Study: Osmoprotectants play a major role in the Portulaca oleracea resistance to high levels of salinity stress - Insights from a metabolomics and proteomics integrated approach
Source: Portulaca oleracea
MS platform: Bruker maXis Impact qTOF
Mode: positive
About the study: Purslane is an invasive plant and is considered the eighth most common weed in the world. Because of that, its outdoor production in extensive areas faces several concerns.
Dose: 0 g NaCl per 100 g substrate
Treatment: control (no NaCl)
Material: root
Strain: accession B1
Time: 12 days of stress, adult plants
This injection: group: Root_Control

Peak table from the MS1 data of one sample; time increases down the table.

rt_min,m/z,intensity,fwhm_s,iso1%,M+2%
4.67,327.2,1.5e3,7,-,-
4.67,739.5,1.1e3,27,-,-
4.67,1012.7,1.1e3,21,-,-
4.67,331.0,8.4e2,9,-,-
4.68,894.6,9.5e2,6,-,-
4.68,984.7,8.7e2,2,-,-
4.69,614.5,1.5e3,10,-,-
4.69,313.2,1.1e3,18,-,-
4.69,836.6,9.1e2,12,-,-
4.70,635.5,1.9e3,2,-,-
4.70,299.9,1.3e3,30,-,-
4.70,615.5,1.1e3,16,-,-
4.70,324.2,8.4e2,32,-,-
4.70,285.0,2.1e3,38,-,-
4.70,327.2,1.6e3,4,-,-
4.72,781.1,1.2e3,10,-,-
4.72,424.9,1.2e3,11,-,-
4.72,894.3,9.9e2,11,-,-
4.72,777.9,9.6e2,4,-,-
4.72,1071.8,8.6e2,9,-,-
4.73,411.4,1.5e3,11,-,-
4.75,797.2,1.1e3,23,-,-
4.75,415.3,8.8e2,12,-,-
4.75,1100.3,8.4e2,9,-,-
4.76,307.2,2.4e3,11,-,-
4.76,306.1,1.5e3,27,-,-
4.77,409.3,1.5e3,3,-,-
4.77,836.3,1.3e3,33,-,-
4.77,362.9,1.2e3,2,-,-
4.77,431.2,1.1e3,47,-,-
4.77,432.3,1.0e3,5,-,-
4.78,468.4,1.0e3,28,-,-
4.78,295.3,9.0e2,3,-,-
4.78,492.9,8.5e2,14,-,-
4.79,301.1,2.2e3,11,-,-
4.79,327.2,1.4e3,5,-,-
4.79,509.8,9.9e2,10,-,-
4.79,661.8,8.2e2,12,-,-
4.80,894.7,8.7e2,4,-,-
4.80,739.2,9.6e2,14,-,-
4.80,295.3,9.3e2,12,-,-
4.81,362.9,1.2e3,7,-,-
4.81,751.5,1.0e3,46,-,-
4.81,926.7,9.3e2,8,-,-
4.82,719.9,1.1e3,30,-,-
4.82,777.9,1.0e3,19,-,-
4.82,959.7,9.4e2,4,-,-
4.82,363.3,8.3e2,8,-,-
4.83,642.8,9.7e2,16,-,-
4.83,797.9,9.0e2,6,-,-
4.84,371.3,2.4e3,3,-,-
4.84,301.1,1.6e3,4,-,-
4.84,397.3,1.1e3,11,-,-
4.84,378.9,9.9e2,13,-,-
4.84,1013.7,9.6e2,17,-,-
4.85,327.2,1.7e3,6,-,-
4.85,471.8,1.1e3,45,-,-
4.85,410.3,1.0e3,7,-,-
4.85,409.3,2.1e3,8,-,-
4.86,362.9,1.4e3,6,-,-
4.86,952.4,8.2e2,4,-,-
4.87,780.6,9.0e2,15,-,-
4.87,722.5,8.6e2,9,-,-
4.88,875.3,9.4e2,37,-,-
4.90,359.3,1.1e3,15,-,-
4.90,810.1,1.0e3,19,-,-
4.90,838.6,1.0e3,15,-,-
4.90,490.9,9.1e2,12,-,-
4.90,855.3,9.1e2,3,-,-
4.90,492.9,8.4e2,10,-,-
4.91,438.4,9.6e2,39,-,-
4.91,424.9,9.3e2,10,-,-
4.92,752.0,8.7e2,3,-,-
4.92,809.6,8.2e2,6,-,-
4.93,855.6,9.1e2,25,-,-
4.93,914.0,8.3e2,5,-,-
4.94,955.2,1.1e3,59,-,-
4.95,362.9,1.3e3,5,-,-
4.95,778.6,1.0e3,38,-,-
4.95,719.9,9.3e2,30,-,-
4.95,406.3,8.6e2,33,-,-
4.95,869.6,8.3e2,13,-,-
4.95,301.1,1.6e3,5,-,-
4.95,395.4,1.4e3,3,-,-
4.95,763.2,1.2e3,16,-,-
4.95,952.7,9.3e2,7,-,-
4.95,894.6,9.3e2,8,-,-
4.96,294.9,2.2e3,2,-,-
4.96,904.5,1.3e3,15,-,-
4.96,372.3,1.0e3,37,-,-
4.96,984.2,9.7e2,44,-,-
4.98,800.6,1.4e3,5,-,-
4.98,787.6,1.1e3,19,-,-
4.98,315.2,1.1e3,14,-,-
4.98,839.1,9.8e2,30,-,-
4.98,846.6,9.7e2,5,-,-
4.99,764.2,9.3e2,6,-,-
5.00,936.5,1.3e3,13,-,-
5.00,763.0,1.2e3,14,-,-
5.00,764.0,9.7e2,14,-,-
